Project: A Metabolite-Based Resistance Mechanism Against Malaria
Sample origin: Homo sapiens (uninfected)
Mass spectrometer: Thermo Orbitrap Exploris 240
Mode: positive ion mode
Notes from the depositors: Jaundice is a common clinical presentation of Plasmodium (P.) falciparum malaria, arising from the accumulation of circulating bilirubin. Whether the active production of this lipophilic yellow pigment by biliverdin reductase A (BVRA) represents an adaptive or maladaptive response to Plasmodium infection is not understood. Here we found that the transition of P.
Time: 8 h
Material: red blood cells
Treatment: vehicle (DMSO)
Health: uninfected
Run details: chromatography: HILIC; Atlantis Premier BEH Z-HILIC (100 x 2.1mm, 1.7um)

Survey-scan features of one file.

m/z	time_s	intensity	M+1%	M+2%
183.076	101	8.1e4	-	-
692.106	101	6.0e4	41	-
150.055	101	4.7e5	-	-
171.149	101	3.3e5	-	-
84.081	101	1.6e5	-	-
188.164	101	1.1e5	-	-
172.133	102	2.6e5	-	-
653.140	102	8.7e4	-	-
102.128	103	3.1e5	-	-
651.145	103	2.8e5	-	-
132.102	103	2.5e5	-	-
835.286	103	1.7e5	39	-
201.160	103	6.4e4	-	-
76.039	104	3.2e5	-	-
88.112	107	7.2e4	-	-
80.024	109	3.5e5	-	-
168.070	109	7.9e4	-	-
783.234	110	4.4e5	45	-
111.091	110	2.7e5	12	-
200.092	110	8.7e4	-	-
190.047	110	5.6e4	-	-
212.072	111	1.5e5	-	-
118.122	111	1.2e5	-	-
293.149	112	2.4e5	17	-
68.464	112	8.0e4	-	-
358.207	112	6.9e4	-	-
675.138	112	6.1e4	-	-
118.086	114	1.9e5	-	-
184.097	114	1.8e5	-	-
195.122	115	4.4e5	-	-
184.985	115	2.0e5	-	-
722.119	115	5.3e4	-	-
172.133	116	2.5e5	-	-
111.092	116	2.4e5	-	-
377.134	116	6.4e4	-	-
452.321	116	5.6e4	-	-
266.113	116	5.4e4	-	-
230.096	117	1.1e5	-	-
159.047	117	6.5e4	-	-
294.227	117	5.8e4	-	-
162.057	117	5.6e4	-	-
195.123	119	4.5e5	-	-
114.066	119	2.0e5	-	-
314.181	119	1.8e5	14	-
81.017	120	4.3e5	-	-
258.170	120	2.0e5	16	-
266.138	120	1.4e5	-	-
697.210	120	7.0e4	-	-
170.081	123	2.4e5	-	-
160.108	123	1.0e5	-	-
322.143	123	5.6e4	-	-
187.144	124	8.9e4	-	-
116.107	124	8.9e4	-	-
267.145	124	7.2e4	-	-
194.117	125	2.1e5	-	-
97.076	126	2.7e5	-	-
353.047	126	8.9e4	23	-
244.154	126	2.8e5	16	-
692.185	127	2.0e5	47	-
616.209	128	1.1e5	-	-
274.139	128	9.3e4	-	-
79.023	128	6.9e4	-	-
380.256	128	5.6e4	-	-
135.103	129	5.9e4	-	-
194.117	130	1.9e5	-	-
83.060	131	2.5e5	-	-
172.133	132	2.2e5	-	-
121.076	132	2.0e5	10	-
100.112	132	1.7e5	-	-
275.110	134	1.3e5	15	-
270.155	134	1.1e5	-	-
130.159	135	2.8e5	-	-
152.070	135	2.7e5	-	-
253.128	135	1.0e5	-	-
347.123	137	1.8e5	-	-
120.065	137	1.6e5	-	-
194.117	138	2.2e5	-	-
298.186	138	1.2e5	16	-
393.339	138	5.4e4	-	-
136.062	139	5.1e5	6	-
281.105	139	2.6e5	18	33
242.175	139	5.6e4	-	-
146.980	139	5.9e4	-	-
171.149	140	2.9e5	-	-
61.048	140	1.6e5	-	-
348.107	140	6.3e4	-	-
139.050	142	2.0e5	-	-
268.104	142	5.3e4	-	-
111.092	143	2.6e5	-	-
192.159	143	1.3e5	-	-
130.159	144	2.6e5	-	-
159.028	146	1.5e5	-	-
181.083	148	1.5e5	-	-
182.103	149	4.3e5	-	-
83.060	149	2.8e5	-	-
208.133	149	1.8e5	-	-
138.043	150	1.8e5	-	-
200.085	151	3.5e5	9	-
137.041	151	1.3e5	-	-
196.983	151	8.3e4	-	-
181.010	151	7.8e4	-	-
99.092	151	5.8e4	-	-
160.031	153	2.3e5	-	-
365.978	153	5.9e4	-	-
160.025	154	7.7e4	-	-
274.927	154	5.3e4	-	-
195.123	155	4.5e5	-	-
295.165	155	1.0e5	-	-
212.049	155	5.3e4	-	-
137.042	156	4.8e5	-	-
296.063	156	5.9e4	-	-
355.063	157	5.5e5	-	-
83.060	157	3.2e5	-	-
130.159	157	2.1e5	-	-
754.221	157	9.4e4	-	-
290.196	157	6.8e4	-	-
750.219	157	5.3e4	51	-
231.084	158	1.7e5	-	-
265.118	158	1.5e5	17	-
311.040	158	1.3e5	-	-
258.953	158	1.0e5	-	-
274.081	158	9.3e4	-	-
466.302	158	6.5e4	39	-
287.100	158	5.7e4	-	-
251.139	159	4.6e5	15	-
195.099	159	1.1e5	-	-
247.058	159	9.2e4	-	-
465.042	159	7.7e4	-	-
175.998	159	7.3e4	-	-
94.065	160	2.5e5	-	-
356.067	160	1.1e5	-	-
375.009	161	8.2e4	-	-
137.024	161	7.4e4	-	-
173.128	161	5.9e4	-	-
137.053	161	5.8e4	-	-
137.055	161	5.8e4	-	-
137.068	161	5.7e4	-	-
162.129	162	1.4e5	17	-
86.096	162	9.4e4	-	-
182.086	162	7.8e4	-	-
276.101	163	5.6e5	14	4
137.049	163	3.2e5	-	-
137.052	163	1.4e5	-	-
307.122	163	5.7e4	-	-
194.117	164	1.7e5	-	-
135.121	164	1.6e5	-	-
209.102	164	1.2e5	-	-
158.154	164	1.2e5	-	-
337.133	165	3.7e5	16	-
160.114	165	1.4e5	-	-
118.061	165	6.3e4	-	-
130.159	165	2.5e5	-	-
254.160	166	7.4e4	-	-
192.105	167	6.2e4	-	-
226.101	168	2.9e5	12	6
68.464	169	2.4e5	-	-
130.159	171	2.6e5	-	-
651.145	171	1.3e5	42	37
195.122	173	4.2e5	-	-
214.118	174	6.6e4	-	-
669.179	175	5.6e4	-	-
61.040	176	5.4e5	5	-
172.133	177	2.6e5	-	-
163.123	177	2.4e5	-	-
201.138	177	1.1e5	-	-
200.085	177	5.2e5	9	6
194.117	179	1.8e5	-	-
88.076	179	1.7e5	-	-
247.135	180	1.9e5	-	-
247.154	180	1.5e5	-	-
247.132	180	9.5e4	-	-
167.093	180	9.2e4	-	-
220.142	180	5.9e4	-	-
114.066	181	2.0e5	-	-
261.123	183	6.9e4	-	-
246.187	183	6.1e4	-	-
291.134	184	9.5e4	21	-
61.786	184	7.1e4	-	-
130.064	184	5.5e4	-	-
170.060	184	5.5e4	-	-
245.128	185	4.3e5	15	8
201.138	185	3.1e5	14	-
248.141	185	2.4e5	-	-
61.048	185	1.8e5	-	-
493.280	185	9.0e4	42	-
863.315	185	7.1e4	-	-
305.197	186	2.6e5	18	-
269.126	186	2.4e5	17	-
291.181	186	9.6e4	-	-
85.076	186	7.9e4	-	-
171.149	187	3.0e5	-	-
247.135	187	2.4e5	9	-
285.100	187	1.5e5	19	-
247.150	188	2.5e5	-	-
862.312	188	1.3e5	-	-
73.076	188	1.0e5	-	-
130.159	189	2.8e5	-	-
276.180	189	2.1e5	-	-
174.149	189	8.6e4	-	-
247.137	190	2.4e5	-	-
